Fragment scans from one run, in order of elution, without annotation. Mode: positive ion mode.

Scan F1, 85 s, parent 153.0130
strong (>30%): 123.0079 132.0132
medium (5-30%): 79.0222 101.0119 109.0096 110.0188 114.0039 118.0158 124.0047 131.0138 139.0073 141.0172 150.9551
weak (<5%): 63.9991 118.9276 118.9436

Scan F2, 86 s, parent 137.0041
strong (>30%): 116.0056 125.0103
medium (5-30%): 79.0224 97.9951 107.0001 117.0027 118.0162
weak (<5%): 126.0137 137.0059

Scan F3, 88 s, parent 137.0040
strong (>30%): 116.0056 125.0117
medium (5-30%): 79.0214 97.9932 107.0005 109.0132 117.0031 126.0074 137.0019
weak (<5%): 63.9991 95.0104 106.9822 108.0158 114.9747 118.0166 119.0520 128.0133

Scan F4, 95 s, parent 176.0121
strong (>30%): 116.0054 125.0109 146.0071
medium (5-30%): 97.9953 106.9998 117.0047 126.0091 137.0018 147.0056
weak (<5%): 95.0094

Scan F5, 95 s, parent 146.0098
strong (>30%): 116.0047 123.9915
medium (5-30%): 79.0209 107.0001 114.9862 117.0054 124.9885 125.0103 134.9219 137.0009 146.0065
weak (<5%): 104.0121 104.0479 105.9800 126.0146 132.9977

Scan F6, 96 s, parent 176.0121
strong (>30%): 116.0053 125.0104 146.0077
medium (5-30%): 97.9939 106.9995 117.0033 137.0019 147.0053
weak (<5%): 126.0090

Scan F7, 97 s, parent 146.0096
strong (>30%): 116.0053 123.9915
medium (5-30%): 62.0214 79.0215 105.9799 107.0000 114.9860 122.0190 124.9894 125.0111 132.9957 134.9191 146.0058
weak (<5%): 136.0017 137.0005

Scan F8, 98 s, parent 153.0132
strong (>30%): 123.0089 132.0158
medium (5-30%): 79.0232 110.0171 114.0032 118.0175 124.0056 131.0150 135.1011 141.0180 150.9492 153.0094
weak (<5%): 73.0659 101.0130 108.0785 109.0066 113.9598 119.9890 135.1220 138.9992 140.9939 148.9758

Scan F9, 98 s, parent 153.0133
strong (>30%): 123.0080 132.0143
medium (5-30%): 63.9999 79.0200 101.0113 109.0114 110.0173 118.0160 124.0045 131.0159 135.1021 141.0210 150.9507
weak (<5%): 73.0653 89.0587 106.9914 114.0035 130.9993 137.0580

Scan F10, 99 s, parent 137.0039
strong (>30%): 116.0053 125.0099
medium (5-30%): 79.0223 107.0001 117.0030 118.0006
weak (<5%): 95.0076 116.0595

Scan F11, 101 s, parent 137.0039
strong (>30%): 116.0043 125.0102
medium (5-30%): 79.0205 80.0200 95.0076 97.9947 106.9962 107.9919 108.0131 117.0079
weak (<5%): 85.9339 89.9793 97.0405 118.0747 118.9996 120.0413 137.0071

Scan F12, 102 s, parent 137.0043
strong (>30%): 116.0050 125.0110
medium (5-30%): 79.0219 95.0095 97.9962 107.0000 117.0021
weak (<5%): 86.0039 107.9972 123.9901 126.0115

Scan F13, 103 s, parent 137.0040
strong (>30%): 116.0060 125.0107
medium (5-30%): 79.0229 97.9938 107.0004 114.9788 117.0033
weak (<5%): 91.0585 95.0102 98.9890 129.0048

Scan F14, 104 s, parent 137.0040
strong (>30%): 116.0053 125.0110
medium (5-30%): 79.0227 95.0156 97.9956 106.9998 109.0148 117.0030 131.0040
weak (<5%): 86.0022 123.9937 126.0082 127.0089

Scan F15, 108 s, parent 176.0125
strong (>30%): 116.0053 125.0110 146.0070
medium (5-30%): 97.9947 106.9999 117.0032 137.0011 147.0060
weak (<5%): 126.0080

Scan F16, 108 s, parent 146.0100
strong (>30%): 116.0048 123.9910 125.0097
medium (5-30%): 79.0191 99.0426 106.9996 114.9846 117.0070 124.9893 134.9189 137.0006 146.0076
weak (<5%): 115.9815 116.9145 122.0215 122.9950 126.0113 132.9965 137.9837

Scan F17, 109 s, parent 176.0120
strong (>30%): 116.0054 125.0108 146.0072
medium (5-30%): 97.9949 106.9990 117.0042 126.0090 137.0027 147.0058

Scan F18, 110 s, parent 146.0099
strong (>30%): 116.0051 123.9913
medium (5-30%): 106.9988 114.9863 124.9882 125.0088 132.9965 134.9202 137.0034 146.0076
weak (<5%): 79.0203 95.0080 97.9958 105.9795 107.9958 118.0647 122.9933 135.9990

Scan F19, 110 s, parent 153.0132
strong (>30%): 123.0082 132.0146 153.0118
medium (5-30%): 79.0208 101.0126 109.0086 110.0182 124.0061 125.0015 141.0167 150.9530
weak (<5%): 78.9998 106.9892 113.9636 115.0019 118.0122 119.0272 133.0022 137.0225 148.9840 149.9425

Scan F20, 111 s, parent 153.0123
strong (>30%): 123.0084 132.0128
medium (5-30%): 79.0208 101.0126 113.9633 114.0021 118.0188 124.0071 125.0609 137.0292 141.0171 153.0096
weak (<5%): 133.0110 134.0655 150.9538

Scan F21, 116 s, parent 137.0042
strong (>30%): 116.0053 125.0098
medium (5-30%): 79.0200 97.9933 107.0003 114.9711 117.0034 118.0041
weak (<5%): 95.0152 107.9950 123.9957 126.0155 128.0142

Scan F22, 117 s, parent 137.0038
strong (>30%): 116.0045 125.0109
medium (5-30%): 79.0231 97.9942 106.9995 108.9993 109.0613 117.9992 118.0211
weak (<5%): 58.9922 85.9911 86.0077 95.0177 96.0016 110.0781 113.0258 114.9891 119.0763 127.0098 134.0198

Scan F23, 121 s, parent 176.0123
strong (>30%): 116.0052 125.0105 146.0072
medium (5-30%): 97.9937 106.9989 117.0036 137.0018 147.0055
weak (<5%): 107.9978 126.0099 137.9996 158.0017

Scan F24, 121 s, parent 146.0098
strong (>30%): 116.0056 123.9910
medium (5-30%): 79.0211 105.9805 106.9991 114.9844 122.0141 122.9938 124.9911 125.0096 134.9176 146.0058
weak (<5%): 78.0148 97.0053 128.9491 133.9977 137.0029

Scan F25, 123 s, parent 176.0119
strong (>30%): 116.0051 125.0106 146.0073
medium (5-30%): 97.9949 106.9996 117.0025 137.0015 147.0055
weak (<5%): 126.0088

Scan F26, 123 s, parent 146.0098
strong (>30%): 116.0048 123.9915 125.0107
medium (5-30%): 62.0194 79.0213 97.9952 105.9801 106.9992 114.9868 122.0193 124.9912 126.0111 134.9190 137.0014 146.0084
weak (<5%): 99.0433 104.0104 117.0059 121.9729 122.9950 125.9836 134.9385

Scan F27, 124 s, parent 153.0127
strong (>30%): 123.0087 132.0129
medium (5-30%): 79.0210 101.0119 109.0137 110.0624 114.0051 118.0184 124.0091 124.0277 133.0139 134.0685 141.0179 150.9498 153.0105
weak (<5%): 63.9951 78.9963 81.0699 97.0308 111.0479 137.0630 145.9821

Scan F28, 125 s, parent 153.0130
strong (>30%): 123.0086
medium (5-30%): 79.0213 106.9889 107.0829 110.0185 114.0054 118.0188 124.0056 131.0152 131.9777 132.0156 141.0163 150.9539 153.0126
weak (<5%): 101.0146 104.9970 109.0128 113.9606 125.0649 143.0285

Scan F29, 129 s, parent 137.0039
strong (>30%): 116.0047 125.0114
medium (5-30%): 79.0220 107.0014 117.0072
weak (<5%): 109.0117 120.0463

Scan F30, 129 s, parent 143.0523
strong (>30%): 84.9605 101.0032 114.9861 123.9917
medium (5-30%): 73.9419 79.0190 88.0215 97.0641 97.9677 99.0471 102.0323 113.9623 116.0038 116.9109 118.9414 119.0240 119.9681 120.0029 124.1096 127.0355 129.0321 132.9227

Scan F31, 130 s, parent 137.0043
strong (>30%): 116.0047 125.0110
medium (5-30%): 79.0209 91.0534 95.0161 97.9952 106.9990 129.0057
weak (<5%): 114.9728 117.0019

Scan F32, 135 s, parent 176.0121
strong (>30%): 116.0056 125.0098 137.0021 146.0072
medium (5-30%): 97.9937 106.9996 117.0039 147.0053 158.0016
weak (<5%): 126.0079

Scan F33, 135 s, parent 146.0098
strong (>30%): 116.0053 123.9909 125.0099
medium (5-30%): 62.0183 78.0129 79.0223 105.9811 107.0002 114.9856 117.0013 124.9910 126.0092 130.0094 134.9196 146.0085
weak (<5%): 72.9358 96.0093 107.0469 122.9960 127.0371

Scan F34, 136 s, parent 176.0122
strong (>30%): 116.0050 125.0108 146.0073
medium (5-30%): 106.9992 117.0027 137.0020 147.0056
weak (<5%): 97.9937 138.0000 158.0048

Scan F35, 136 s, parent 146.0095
strong (>30%): 114.9853 116.0044 123.9912 125.0098
medium (5-30%): 79.0224 104.0083 106.9995 107.0499 117.0001 121.9707 122.0180 127.0389 134.9191 137.0035 146.0056
weak (<5%): 97.9926 105.9813 108.9982 118.0057 122.0410 127.0011 127.9906

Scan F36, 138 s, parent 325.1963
strong (>30%): 307.1815
medium (5-30%): 134.0945 135.1047 136.1141 148.1115 149.1199 152.1068 160.1120 168.9190 246.9302 285.2819 308.1835
weak (<5%): 172.0780 186.9326 278.1429

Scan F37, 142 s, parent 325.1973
strong (>30%): 307.1805
medium (5-30%): 134.0959 135.1036 136.1110 148.1115 149.1205 152.1075 160.1133 308.1830
weak (<5%): 160.0770 172.0765

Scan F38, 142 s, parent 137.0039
strong (>30%): 116.0051 125.0107
medium (5-30%): 79.0221 97.9944 107.0012 123.9896 126.0105
weak (<5%): 117.0002 119.0490 124.0121

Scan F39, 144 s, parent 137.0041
strong (>30%): 116.0051 125.0114
medium (5-30%): 79.0217 107.0000 117.0054 123.9897
weak (<5%): 91.0553 95.0096 95.0229 108.0166 108.9931 116.0786 117.9997 131.0082

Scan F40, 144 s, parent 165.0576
strong (>30%): 123.0440 123.9916 144.9874
medium (5-30%): 84.9582 91.0544 116.0050 122.9954 123.0028 124.0460 124.9989 137.0596 145.9875 153.9963 165.0559
weak (<5%): 107.0473 134.9151 136.9698 137.0934 139.0739 147.0776 148.0836 157.0130

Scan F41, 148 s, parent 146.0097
strong (>30%): 116.0043 123.9912
medium (5-30%): 114.9869 122.0185 122.9917 123.0089 125.0111 126.0102 132.9962 137.0001
weak (<5%): 79.0221 97.0066 115.9834 117.0016 134.9180

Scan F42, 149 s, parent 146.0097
strong (>30%): 116.0046 123.9922 125.0096
medium (5-30%): 79.0219 97.9918 106.9996 114.9843 116.9109 117.0060 124.9904 134.9198 146.0071
weak (<5%): 78.0134 81.0329 105.9830 118.0006 137.0029

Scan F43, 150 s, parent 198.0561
strong (>30%): 198.0527
medium (5-30%): 84.9591 106.9899 121.0689 122.0700 128.9490 134.9559 158.0024 158.9601 174.9804 176.9741 178.9449
weak (<5%): 117.9345 118.9387 125.0039 135.1154 146.0085 155.0708 158.9977 162.9741 169.0902 176.0177

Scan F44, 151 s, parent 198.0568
strong (>30%): 121.0696 128.9533 134.9580 158.0031 158.9599 162.9784 174.9746 176.0132 176.9706
medium (5-30%): 106.9929 116.9790 125.0051 146.9540 159.0167 159.9807 163.0401 166.0553 167.0032 175.9729 178.9481 179.1047 181.1714

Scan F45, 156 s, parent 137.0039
strong (>30%): 79.0206 106.9989 116.0054 125.0119
medium (5-30%): 98.0001 126.0089
weak (<5%): 46.9413 86.9802 91.0546 95.0083 97.9946 98.0054 101.9899 104.0013 106.8793 115.9760 117.0031 120.0022

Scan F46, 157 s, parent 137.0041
strong (>30%): 116.0054
medium (5-30%): 79.0215 106.9992 109.0674 125.0103
weak (<5%): 72.9928 91.0543 95.0169 114.0213 118.0113 120.0463

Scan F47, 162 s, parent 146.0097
strong (>30%): 116.0066 123.9914
medium (5-30%): 104.0083 106.9987 114.9873 117.0043 124.9921 125.0094 134.9192 137.0027 146.0069
weak (<5%): 80.0262 103.9729 105.9821 117.0715 122.0158 122.9983 132.9953

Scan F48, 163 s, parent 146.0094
strong (>30%): 116.0053 123.9915
medium (5-30%): 79.0215 104.0075 104.0479 106.9994 114.9876 117.9949 121.9670 122.0186 125.0093 126.9941 130.0069 132.9940 134.9206 136.9997 146.0090
weak (<5%): 97.0267 116.9071 124.9860 128.0177 135.9234

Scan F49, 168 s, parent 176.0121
strong (>30%): 116.0052 125.0110 146.0069
medium (5-30%): 97.9933 106.9985 117.0034 126.0075 137.0021 147.0059 161.0476
weak (<5%): 95.0102 137.9987 158.0026

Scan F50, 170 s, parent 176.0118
strong (>30%): 116.0051 125.0106 146.0074
medium (5-30%): 97.9939 106.9995 117.0046 137.0016 161.0469
weak (<5%): 147.0058

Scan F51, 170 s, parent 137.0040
strong (>30%): 116.0050 125.0104
medium (5-30%): 79.0208 86.0043 95.0130 97.9945 106.9995 107.9978 116.9994 123.9923 126.0127
weak (<5%): 53.9969 108.0147 114.9699 115.0146 129.0070

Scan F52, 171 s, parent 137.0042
strong (>30%): 116.0055 125.0099
medium (5-30%): 79.0200 97.9950 106.9993 117.0034
weak (<5%): 108.9942 118.0029 118.0156 129.0063

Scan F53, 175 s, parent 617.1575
strong (>30%): 497.1035 599.1368
medium (5-30%): 479.0855 498.1003 509.1126 527.1116 581.1287 600.1424
weak (<5%): 407.0619 521.1089 522.1142 528.1130 563.1100

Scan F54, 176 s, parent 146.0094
strong (>30%): 116.0059 123.9911 125.0092
medium (5-30%): 79.0233 106.9986 114.9856 117.0037 122.0196 134.9196 146.0086
weak (<5%): 99.0434 100.1115 103.9587 105.9850 126.0091

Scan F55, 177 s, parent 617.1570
strong (>30%): 497.1038 599.1356
medium (5-30%): 479.1001 498.0954 509.1273 527.1125 563.1076 581.1248 600.1398
weak (<5%): 113.0236 192.0623 365.0602 377.0692 391.1178 437.0829 461.0815 496.8015 509.0903 599.2347

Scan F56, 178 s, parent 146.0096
strong (>30%): 116.0056 123.9913
medium (5-30%): 106.9982 114.9870 117.0049 124.9946 125.0106 134.9205 146.0060
weak (<5%): 105.9778 126.0136 127.0098 137.0020

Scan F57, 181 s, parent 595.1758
strong (>30%): 325.0706 337.0709 355.0810 379.0808 409.0922 427.1018 439.1020 457.1122 481.1124
medium (5-30%): 307.0600 349.0707 380.0836 391.0800 403.0819 421.0908 440.1057 458.1148 475.1213 511.1216 523.1236 541.1321 559.1407

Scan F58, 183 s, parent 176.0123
strong (>30%): 116.0051 125.0114 146.0069
medium (5-30%): 107.0007 117.0050 137.0015 147.0049
weak (<5%): 97.9944 126.0097 158.0038

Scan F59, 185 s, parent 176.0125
strong (>30%): 116.0051 125.0109 146.0071
medium (5-30%): 97.9937 106.9990 117.0036 137.0014 147.0070 158.0018
weak (<5%): 126.0092 138.0021

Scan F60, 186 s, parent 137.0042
strong (>30%): 116.0049 125.0104
medium (5-30%): 79.0220 97.9969 117.0031 126.0112
weak (<5%): 104.0133 106.9989 108.0061

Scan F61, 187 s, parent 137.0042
strong (>30%): 116.0049 125.0108
medium (5-30%): 79.0212 95.0165 97.9943 104.0114 106.9996 118.0155
weak (<5%): 86.0039

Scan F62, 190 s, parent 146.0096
strong (>30%): 123.9912 125.0095
medium (5-30%): 62.0195 79.0209 95.0107 104.0091 105.9793 106.9978 113.9894 114.9869 116.0059 117.0026 122.0193 122.9939 124.9855 124.9932 128.0163 134.9189 146.0081
weak (<5%): 97.9923 128.9546 130.0090

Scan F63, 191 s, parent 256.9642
strong (>30%): 134.9576 178.0111 178.9461 187.0171 196.9571 208.0123
medium (5-30%): 79.0212 103.0756 157.0150 169.0060 180.9849 188.0143 197.9628 209.0127 217.0240
weak (<5%): 89.0623 179.9433 195.1409 195.9707 210.1026 215.0309 241.1078

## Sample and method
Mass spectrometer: Maxis II HD Bruker q-TOF
Method: filtering window 3 Da
Material: NIH natural products library plate 15
Study: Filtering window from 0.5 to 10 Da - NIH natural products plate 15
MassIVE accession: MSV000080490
